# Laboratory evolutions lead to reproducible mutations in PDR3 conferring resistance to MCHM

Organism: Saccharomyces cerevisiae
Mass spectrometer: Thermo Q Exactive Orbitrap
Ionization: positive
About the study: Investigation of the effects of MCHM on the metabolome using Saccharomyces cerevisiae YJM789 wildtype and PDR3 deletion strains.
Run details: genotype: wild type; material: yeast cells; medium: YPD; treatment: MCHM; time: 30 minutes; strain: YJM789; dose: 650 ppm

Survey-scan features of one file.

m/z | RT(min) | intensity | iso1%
148.019 | 3.26 | 2.3e5 | -
237.176 | 3.26 | 2.1e5 | -
242.956 | 3.26 | 2.1e5 | -
178.991 | 3.26 | 1.7e5 | -
314.944 | 3.26 | 1.4e5 | -
123.046 | 3.27 | 2.1e6 | -
70.013 | 3.27 | 2.0e6 | -
130.509 | 3.27 | 1.7e6 | -
171.006 | 3.27 | 1.7e6 | -
91.028 | 3.27 | 1.7e6 | -
84.960 | 3.27 | 1.2e6 | -
146.500 | 3.27 | 1.2e6 | -
163.491 | 3.27 | 1.1e6 | -
143.997 | 3.27 | 1.1e6 | -
190.505 | 3.27 | 1.1e6 | -
227.045 | 3.27 | 9.8e5 | -
218.975 | 3.27 | 9.8e5 | -
143.061 | 3.27 | 9.7e5 | -
192.999 | 3.27 | 9.3e5 | -
151.023 | 3.27 | 9.1e5 | -
83.518 | 3.27 | 9.0e5 | -
106.029 | 3.27 | 8.8e5 | -
169.991 | 3.27 | 8.7e5 | -
79.019 | 3.27 | 8.2e5 | -
123.546 | 3.27 | 8.0e5 | -
167.515 | 3.27 | 7.3e5 | -
288.920 | 3.27 | 6.7e5 | -
260.925 | 3.27 | 6.2e5 | -
154.005 | 3.27 | 5.9e5 | -
168.011 | 3.27 | 5.5e5 | -
273.955 | 3.27 | 5.5e5 | -
56.966 | 3.27 | 5.3e5 | -
100.033 | 3.27 | 5.1e5 | -
126.542 | 3.27 | 5.0e5 | -
82.020 | 3.27 | 4.9e5 | -
103.533 | 3.27 | 4.8e5 | -
118.047 | 3.27 | 4.7e5 | -
112.036 | 3.27 | 4.6e5 | -
176.516 | 3.27 | 4.0e5 | -
109.035 | 3.27 | 3.9e5 | -
151.039 | 3.27 | 3.7e5 | -
70.511 | 3.27 | 3.6e5 | -
211.479 | 3.27 | 3.5e5 | -
198.491 | 3.27 | 3.5e5 | -
187.526 | 3.27 | 3.4e5 | -
231.971 | 3.27 | 3.4e5 | -
170.575 | 3.27 | 3.3e5 | -
174.002 | 3.27 | 3.3e5 | -
214.918 | 3.27 | 3.2e5 | -
205.515 | 3.27 | 3.1e5 | -
125.046 | 3.27 | 3.0e5 | -
225.030 | 3.27 | 3.0e5 | -
234.970 | 3.27 | 2.9e5 | -
385.902 | 3.27 | 2.6e5 | -
231.992 | 3.27 | 2.5e5 | -
426.928 | 3.27 | 2.5e5 | -
213.019 | 3.27 | 2.5e5 | -
181.040 | 3.27 | 2.5e5 | -
79.516 | 3.27 | 2.5e5 | -
154.013 | 3.27 | 2.4e5 | -
316.915 | 3.27 | 2.3e5 | -
61.510 | 3.27 | 2.3e5 | -
191.023 | 3.27 | 2.2e5 | -
112.535 | 3.27 | 2.1e5 | -
91.526 | 3.27 | 1.9e5 | -
156.007 | 3.27 | 1.9e5 | -
81.017 | 3.27 | 1.7e5 | -
109.996 | 3.27 | 1.6e5 | -
88.522 | 3.27 | 1.4e5 | -
120.542 | 3.29 | 1.4e6 | -
145.515 | 3.29 | 1.2e6 | -
121.040 | 3.29 | 8.3e5 | -
178.997 | 3.29 | 6.7e5 | -
336.155 | 3.29 | 6.6e5 | 30
157.029 | 3.29 | 5.9e5 | -
144.992 | 3.29 | 5.9e5 | -
260.011 | 3.29 | 4.6e5 | -
166.028 | 3.29 | 4.5e5 | -
125.535 | 3.29 | 3.8e5 | -
184.003 | 3.29 | 3.8e5 | -
116.002 | 3.29 | 3.7e5 | -
191.089 | 3.29 | 3.6e5 | -
120.045 | 3.29 | 3.2e5 | -
260.675 | 3.29 | 3.0e5 | -
109.042 | 3.29 | 3.0e5 | -
109.532 | 3.29 | 2.8e5 | -
176.084 | 3.29 | 2.7e5 | -
246.659 | 3.29 | 2.6e5 | -
196.994 | 3.29 | 2.5e5 | -
167.506 | 3.29 | 2.4e5 | -
376.532 | 3.29 | 2.4e5 | -
91.525 | 3.29 | 2.3e5 | -
177.977 | 3.29 | 2.2e5 | -
179.003 | 3.29 | 2.2e5 | -
315.977 | 3.29 | 1.9e5 | -
301.951 | 3.29 | 1.8e5 | -
140.015 | 3.29 | 1.7e5 | -
74.531 | 3.29 | 1.5e5 | -
102.038 | 3.30 | 1.6e6 | -
260.002 | 3.30 | 1.2e6 | -
92.523 | 3.30 | 6.3e5 | -
436.715 | 3.30 | 6.2e5 | -
91.505 | 3.30 | 4.9e5 | -
304.128 | 3.30 | 4.3e5 | -
159.024 | 3.30 | 3.2e5 | -
111.043 | 3.30 | 3.0e5 | -
177.958 | 3.30 | 2.9e5 | -
384.537 | 3.30 | 2.8e5 | -
266.938 | 3.30 | 2.3e5 | -
195.513 | 3.30 | 2.2e5 | -
100.531 | 3.30 | 2.0e5 | -
341.267 | 3.30 | 1.6e5 | -
425.215 | 3.30 | 1.3e5 | -
102.031 | 3.31 | 1.7e6 | -
240.162 | 3.31 | 6.5e5 | -
564.508 | 3.31 | 4.6e5 | -
193.974 | 3.31 | 4.4e5 | -
90.009 | 3.31 | 4.1e5 | -
248.995 | 3.31 | 3.9e5 | -
564.257 | 3.31 | 3.7e5 | -
358.512 | 3.31 | 2.3e5 | -
479.914 | 3.31 | 2.3e5 | -
139.515 | 3.31 | 2.0e5 | -
462.539 | 3.31 | 1.8e5 | -
256.645 | 3.31 | 1.5e5 | -
310.155 | 3.33 | 1.1e6 | 50
353.193 | 3.33 | 7.1e5 | 48
739.358 | 3.33 | 5.8e5 | 103
464.728 | 3.33 | 2.8e5 | -
201.645 | 3.33 | 2.6e5 | -
187.642 | 3.33 | 2.6e5 | -
350.690 | 3.33 | 1.8e5 | -
496.773 | 3.34 | 5.9e5 | -
568.617 | 3.34 | 4.5e5 | 65
390.173 | 3.34 | 4.0e5 | -
114.517 | 3.34 | 1.6e5 | -
236.985 | 3.34 | 1.4e5 | -
82.023 | 3.35 | 1.3e6 | -
102.040 | 3.35 | 7.1e5 | -
331.518 | 3.35 | 5.4e5 | 38
162.437 | 3.35 | 4.0e5 | -
329.834 | 3.37 | 1.2e6 | 44
243.151 | 3.37 | 1.2e6 | 23
357.513 | 3.37 | 8.7e5 | 45
730.015 | 3.37 | 5.5e5 | 77
480.908 | 3.37 | 3.0e5 | 75
557.500 | 3.37 | 2.5e5 | -
242.617 | 3.38 | 6.6e5 | -
473.236 | 3.38 | 5.4e5 | 59
315.486 | 3.38 | 5.3e5 | 33
358.524 | 3.38 | 4.3e5 | -
365.696 | 3.38 | 3.9e5 | -
585.604 | 3.38 | 1.3e5 | -
115.558 | 3.38 | 1.3e5 | -
244.133 | 3.39 | 8.1e5 | 25
328.174 | 3.39 | 6.7e5 | 36
166.114 | 3.39 | 6.6e5 | -
306.155 | 3.39 | 4.3e5 | -
245.143 | 3.39 | 3.1e5 | -
129.595 | 3.39 | 2.6e5 | -
193.504 | 3.39 | 1.4e5 | -
95.546 | 3.39 | 9.1e4 | -
152.111 | 3.41 | 1.2e6 | -
138.108 | 3.41 | 1.1e6 | -
138.609 | 3.41 | 1.5e5 | -
111.036 | 3.41 | 1.5e5 | -
102.031 | 3.42 | 8.8e5 | -
110.017 | 3.42 | 3.9e5 | -
216.632 | 3.42 | 3.1e5 | -
202.629 | 3.42 | 2.6e5 | -
259.146 | 3.42 | 2.5e5 | -
182.112 | 3.42 | 1.5e5 | -
159.962 | 3.42 | 1.2e5 | -
112.520 | 3.43 | 3.4e5 | -
322.150 | 3.43 | 2.9e5 | -
102.020 | 3.43 | 2.1e5 | -
202.510 | 3.43 | 1.7e5 | -
188.632 | 3.43 | 1.5e5 | -
332.562 | 3.43 | 1.2e5 | -
407.937 | 3.45 | 4.6e5 | -
408.188 | 3.45 | 3.3e5 | -
283.152 | 3.45 | 2.5e5 | -
543.580 | 3.45 | 2.1e5 | -
180.622 | 3.45 | 1.3e5 | -
83.052 | 3.45 | 1.2e5 | -
126.055 | 3.45 | 9.5e4 | -
112.039 | 3.46 | 7.6e5 | -
94.546 | 3.46 | 7.2e5 | -
61.039 | 3.46 | 3.6e5 | -
377.512 | 3.46 | 2.2e5 | -
137.987 | 3.46 | 1.2e5 | -
197.012 | 3.46 | 1.2e5 | -
162.547 | 3.46 | 1.2e5 | -
341.266 | 3.46 | 9.7e4 | -
122.553 | 3.47 | 2.2e5 | -
253.141 | 3.47 | 2.0e5 | -
237.981 | 3.47 | 1.5e5 | -
111.969 | 3.47 | 1.3e5 | -
185.104 | 3.47 | 1.2e5 | -
193.930 | 3.47 | 1.2e5 | -
147.971 | 3.47 | 1.1e5 | -
112.051 | 3.47 | 9.7e4 | -
110.024 | 3.49 | 3.1e5 | -
259.154 | 3.49 | 1.5e5 | -
407.214 | 3.49 | 1.3e5 | -
100.076 | 3.49 | 1.1e5 | -
127.039 | 3.49 | 1.1e5 | -
114.027 | 3.49 | 9.7e4 | -
213.614 | 3.50 | 1.6e5 | -
248.186 | 3.50 | 1.5e5 | -
156.578 | 3.50 | 1.1e5 | -
261.037 | 3.50 | 9.5e4 | -
403.232 | 3.50 | 8.7e4 | -
255.461 | 3.51 | 2.5e5 | -
336.168 | 3.51 | 2.0e5 | -
604.560 | 3.51 | 1.9e5 | 118
205.025 | 3.51 | 1.8e5 | -
289.165 | 3.51 | 1.4e5 | -
120.025 | 3.51 | 1.3e5 | -
304.175 | 3.51 | 1.0e5 | -
272.997 | 3.51 | 9.3e4 | -
229.144 | 3.51 | 8.9e4 | -
102.030 | 3.53 | 4.8e5 | -
604.811 | 3.53 | 3.5e5 | -
609.060 | 3.53 | 2.4e5 | -
122.543 | 3.53 | 1.9e5 | -
84.045 | 3.53 | 1.4e5 | -
125.083 | 3.53 | 1.2e5 | -
245.936 | 3.53 | 7.9e4 | -
132.036 | 3.54 | 4.5e5 | -
102.030 | 3.54 | 4.3e5 | -
145.035 | 3.54 | 4.0e5 | -
489.730 | 3.54 | 3.2e5 | 82
153.501 | 3.54 | 1.5e5 | -
248.148 | 3.54 | 1.2e5 | -
292.285 | 3.54 | 1.1e5 | -
194.022 | 3.54 | 9.4e4 | -
212.033 | 3.54 | 9.2e4 | -
225.988 | 3.54 | 7.9e4 | -
83.059 | 3.55 | 6.8e5 | -
608.810 | 3.55 | 3.2e5 | -
612.808 | 3.55 | 2.0e5 | -
413.964 | 3.55 | 1.9e5 | -
146.081 | 3.55 | 1.7e5 | -
176.014 | 3.55 | 1.6e5 | -
279.007 | 3.55 | 1.5e5 | -
159.965 | 3.55 | 1.3e5 | -
314.416 | 3.55 | 1.1e5 | -
115.087 | 3.55 | 1.1e5 | -
168.123 | 3.55 | 1.0e5 | -
608.559 | 3.57 | 2.6e5 | -
311.147 | 3.57 | 2.0e5 | -
238.373 | 3.57 | 1.5e5 | -
274.450 | 3.57 | 1.2e5 | -
111.036 | 3.57 | 1.2e5 | -
317.495 | 3.57 | 1.1e5 | -
418.886 | 3.57 | 1.1e5 | -
316.952 | 3.57 | 8.9e4 | -
243.102 | 3.58 | 2.0e5 | -
612.558 | 3.58 | 1.8e5 | -
548.752 | 3.58 | 1.8e5 | -
172.997 | 3.58 | 1.4e5 | -
115.522 | 3.58 | 1.0e5 | -
188.998 | 3.58 | 8.8e4 | -
139.963 | 3.58 | 6.8e4 | -
177.977 | 3.59 | 1.1e5 | -
155.107 | 3.59 | 8.6e4 | -
158.003 | 3.61 | 1.2e6 | -
489.982 | 3.61 | 2.5e5 | -
173.030 | 3.61 | 2.3e5 | -
102.039 | 3.61 | 1.9e5 | -
160.181 | 3.61 | 1.3e5 | -
146.165 | 3.62 | 9.2e5 | -
273.949 | 3.62 | 7.2e5 | -
73.587 | 3.62 | 4.5e5 | -
264.944 | 3.62 | 4.3e5 | -
130.967 | 3.62 | 4.0e5 | -
549.003 | 3.62 | 2.7e5 | -
112.520 | 3.62 | 2.4e5 | -
284.472 | 3.62 | 1.4e5 | -
652.638 | 3.62 | 1.3e5 | 105
225.016 | 3.62 | 1.3e5 | -
162.076 | 3.62 | 1.2e5 | -
115.558 | 3.62 | 1.1e5 | -
99.081 | 3.62 | 1.1e5 | -
83.052 | 3.62 | 8.0e4 | -
122.097 | 3.62 | 7.1e4 | -
115.076 | 3.63 | 6.0e5 | -
129.139 | 3.63 | 2.0e5 | -
167.982 | 3.63 | 1.6e5 | -
493.234 | 3.63 | 1.3e5 | -
505.863 | 3.63 | 1.3e5 | -
94.100 | 3.63 | 1.2e5 | -
164.995 | 3.63 | 9.9e4 | -
166.955 | 3.63 | 8.9e4 | -
369.927 | 3.65 | 4.8e5 | 31
102.030 | 3.65 | 3.5e5 | -
193.989 | 3.65 | 1.6e5 | -
414.215 | 3.65 | 9.8e4 | -
131.011 | 3.65 | 7.6e4 | -
102.025 | 3.65 | 7.4e4 | -
285.457 | 3.66 | 5.2e5 | -
370.177 | 3.66 | 3.6e5 | -
90.009 | 3.66 | 3.4e5 | -
242.983 | 3.66 | 1.3e5 | -
321.988 | 3.66 | 1.1e5 | -
209.999 | 3.66 | 1.1e5 | -
144.043 | 3.66 | 1.1e5 | -
412.950 | 3.66 | 1.0e5 | -
177.986 | 3.66 | 8.3e4 | -
169.086 | 3.66 | 7.9e4 | -
498.231 | 3.67 | 4.2e5 | -
156.966 | 3.67 | 2.6e5 | -
214.152 | 3.67 | 8.3e4 | -
272.951 | 3.69 | 1.2e5 | -
236.995 | 3.69 | 1.1e5 | -
373.925 | 3.70 | 1.1e6 | 33
374.176 | 3.70 | 8.3e5 | -
94.546 | 3.70 | 5.6e5 | -
90.508 | 3.70 | 5.4e5 | -
132.066 | 3.70 | 2.7e5 | -
169.998 | 3.70 | 2.7e5 | -
278.197 | 3.70 | 2.2e5 | -
374.677 | 3.70 | 1.6e5 | -
217.004 | 3.70 | 1.1e5 | -
96.961 | 3.70 | 9.4e4 | -
125.046 | 3.70 | 9.3e4 | -
165.994 | 3.70 | 9.3e4 | -
312.363 | 3.70 | 6.1e4 | -
170.022 | 3.71 | 1.7e6 | -
199.030 | 3.71 | 1.1e6 | 9
197.993 | 3.71 | 5.6e5 | -
73.533 | 3.71 | 3.9e5 | -
498.565 | 3.71 | 2.7e5 | 51
251.950 | 3.71 | 2.3e5 | -
122.552 | 3.71 | 1.6e5 | -
330.562 | 3.71 | 1.2e5 | -
247.943 | 3.71 | 1.2e5 | -
225.988 | 3.71 | 9.9e4 | -
285.958 | 3.71 | 8.4e4 | -
95.546 | 3.71 | 7.0e4 | -
139.982 | 3.73 | 3.5e5 | -
377.924 | 3.73 | 2.7e5 | -
234.178 | 3.73 | 2.2e5 | -
81.520 | 3.73 | 1.6e5 | -
279.954 | 3.73 | 1.4e5 | -
229.144 | 3.73 | 1.1e5 | -
111.985 | 3.73 | 9.8e4 | -
183.982 | 3.73 | 6.6e4 | -
378.175 | 3.74 | 1.8e5 | -
261.491 | 3.74 | 1.5e5 | -
198.018 | 3.74 | 8.0e4 | -
139.963 | 3.74 | 7.2e4 | -
213.149 | 3.75 | 5.0e5 | -
238.928 | 3.75 | 2.1e5 | -
102.014 | 3.75 | 2.0e5 | -
294.462 | 3.75 | 1.6e5 | -
163.998 | 3.75 | 1.1e5 | -
236.126 | 3.75 | 9.6e4 | -
425.215 | 3.75 | 8.0e4 | -
262.165 | 3.75 | 7.2e4 | -
228.986 | 3.75 | 6.5e4 | -
130.008 | 3.77 | 5.3e5 | -
192.003 | 3.77 | 1.5e5 | -
246.989 | 3.77 | 1.5e5 | -
328.195 | 3.77 | 1.2e5 | -
170.985 | 3.77 | 9.0e4 | -
162.998 | 3.78 | 1.1e6 | -
128.951 | 3.78 | 2.4e5 | -
246.398 | 3.78 | 1.7e5 | -
161.003 | 3.78 | 1.4e5 | -
160.965 | 3.78 | 1.3e5 | -
162.002 | 3.78 | 1.2e5 | -
126.030 | 3.78 | 9.7e4 | -
261.170 | 3.79 | 1.4e6 | 15
306.192 | 3.79 | 3.4e5 | -
168.999 | 3.79 | 1.5e5 | -
177.967 | 3.79 | 1.4e5 | -
205.962 | 3.79 | 1.4e5 | -
199.133 | 3.79 | 1.1e5 | -
170.470 | 3.79 | 1.1e5 | -
121.072 | 3.79 | 9.9e4 | -
110.004 | 3.79 | 9.5e4 | -
166.983 | 3.79 | 9.0e4 | -
174.088 | 3.79 | 8.7e4 | -
174.954 | 3.79 | 7.2e4 | -
167.999 | 3.81 | 1.2e6 | -
116.525 | 3.81 | 9.6e5 | -
190.993 | 3.81 | 7.2e5 | -
165.983 | 3.81 | 5.8e5 | -
90.009 | 3.81 | 3.4e5 | -
181.978 | 3.81 | 3.4e5 | -
140.951 | 3.81 | 2.9e5 | -
219.970 | 3.81 | 2.4e5 | -
193.007 | 3.81 | 1.4e5 | -
117.025 | 3.81 | 1.3e5 | -
155.082 | 3.81 | 8.6e4 | -
110.009 | 3.81 | 8.5e4 | -
227.983 | 3.82 | 1.2e6 | -
125.530 | 3.82 | 9.9e5 | -
